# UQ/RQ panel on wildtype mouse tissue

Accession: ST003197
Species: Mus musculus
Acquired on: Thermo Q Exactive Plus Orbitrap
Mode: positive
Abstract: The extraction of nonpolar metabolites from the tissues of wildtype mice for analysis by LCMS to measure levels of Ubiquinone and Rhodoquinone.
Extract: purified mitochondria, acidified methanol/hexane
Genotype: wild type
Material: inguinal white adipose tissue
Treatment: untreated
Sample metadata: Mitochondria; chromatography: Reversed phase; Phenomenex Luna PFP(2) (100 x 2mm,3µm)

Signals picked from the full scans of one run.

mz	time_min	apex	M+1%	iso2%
690.628	4.77	1.4e5	53	-
926.736	4.77	1.3e5	88	-
854.688	4.77	1.2e5	-	-
847.682	4.77	1.2e5	-	-
756.628	4.77	1.1e5	-	-
761.580	4.77	1.0e5	-	-
755.585	4.77	9.9e4	-	-
958.731	4.77	9.6e4	-	-
957.719	4.77	9.3e4	-	-
932.716	4.77	8.8e4	-	-
840.685	4.77	8.3e4	-	-
923.730	4.77	8.2e4	85	-
918.724	4.77	8.1e4	-	-
784.668	4.77	7.9e4	-	-
730.592	4.78	2.6e5	37	-
861.647	4.78	1.9e5	53	-
960.754	4.78	1.6e5	62	-
835.645	4.78	1.5e5	-	-
925.712	4.78	1.4e5	-	-
965.714	4.78	1.2e5	71	-
625.476	4.78	1.2e5	-	-
821.665	4.78	1.2e5	69	-
922.749	4.78	9.7e4	-	-
846.675	4.78	9.3e4	-	-
643.521	4.78	8.8e4	-	-
809.625	4.78	8.7e4	-	-
795.636	4.78	7.8e4	-	-
604.529	4.78	7.5e4	-	-
951.724	4.78	7.5e4	-	-
704.583	4.79	1.9e6	48	14
628.603	4.79	1.1e6	47	13
678.568	4.79	5.9e5	48	15
855.670	4.79	5.6e5	-	-
881.684	4.79	4.7e5	-	-
856.687	4.79	4.0e5	-	-
725.509	4.79	3.7e5	-	-
882.705	4.79	3.4e5	-	-
829.663	4.79	2.0e5	-	-
830.685	4.79	1.9e5	-	-
828.671	4.79	1.6e5	-	-
835.639	4.79	1.4e5	-	-
811.647	4.79	1.2e5	59	-
732.614	4.79	1.0e5	-	-
748.681	4.79	9.8e4	-	-
802.659	4.79	9.7e4	81	-
657.500	4.79	9.4e4	-	-
684.515	4.79	9.4e4	-	-
815.677	4.79	9.0e4	79	-
658.505	4.79	8.5e4	57	37
962.783	4.79	8.0e4	-	-
771.661	4.79	7.6e4	53	28
646.613	4.80	1.2e6	44	11
850.709	4.80	4.0e5	-	-
876.724	4.80	3.1e5	-	-
652.549	4.80	2.1e5	39	17
668.598	4.80	2.0e5	46	-
851.730	4.80	1.7e5	-	-
677.469	4.80	1.6e5	62	26
806.696	4.80	1.6e5	-	-
838.664	4.80	1.1e5	-	-
673.470	4.80	8.8e4	-	-
780.682	4.80	8.4e4	-	-
842.683	4.80	8.1e4	-	-
798.676	4.80	7.9e4	-	-
935.735	4.81	5.1e5	69	33
930.782	4.81	2.3e5	-	-
904.766	4.81	2.1e5	-	-
931.772	4.81	1.1e5	-	-
694.496	4.81	1.0e5	-	-
910.739	4.82	4.9e5	-	-
889.688	4.83	4.1e5	64	-
915.703	4.83	3.4e5	65	-
627.489	4.83	2.5e5	63	19
602.589	4.83	2.5e5	-	-
875.713	4.83	2.2e5	-	-
824.690	4.83	1.4e5	-	-
848.719	4.83	9.3e4	-	-
603.605	4.83	8.7e4	-	-
833.705	4.83	8.7e4	-	-
614.576	4.83	7.5e4	-	-
620.600	4.84	3.5e5	46	15
849.700	4.84	2.9e5	-	-
906.691	4.84	1.2e5	-	-
743.580	4.84	8.8e4	-	-
790.657	4.85	4.1e5	51	-
795.609	4.85	2.7e5	-	-
726.462	4.85	1.3e5	50	12
792.611	4.85	9.0e4	-	-
836.583	4.85	7.9e4	-	-
884.728	4.87	5.5e5	-	-
764.644	4.87	4.1e5	52	21
858.716	4.87	3.8e5	-	-
863.672	4.87	3.2e5	61	-
769.593	4.87	3.0e5	53	-
823.684	4.87	2.2e5	-	-
825.676	4.87	7.5e4	-	-
902.741	4.88	1.3e5	-	-
718.596	4.88	1.2e5	49	-
883.692	4.89	3.7e5	-	-
928.759	4.89	1.4e5	61	-
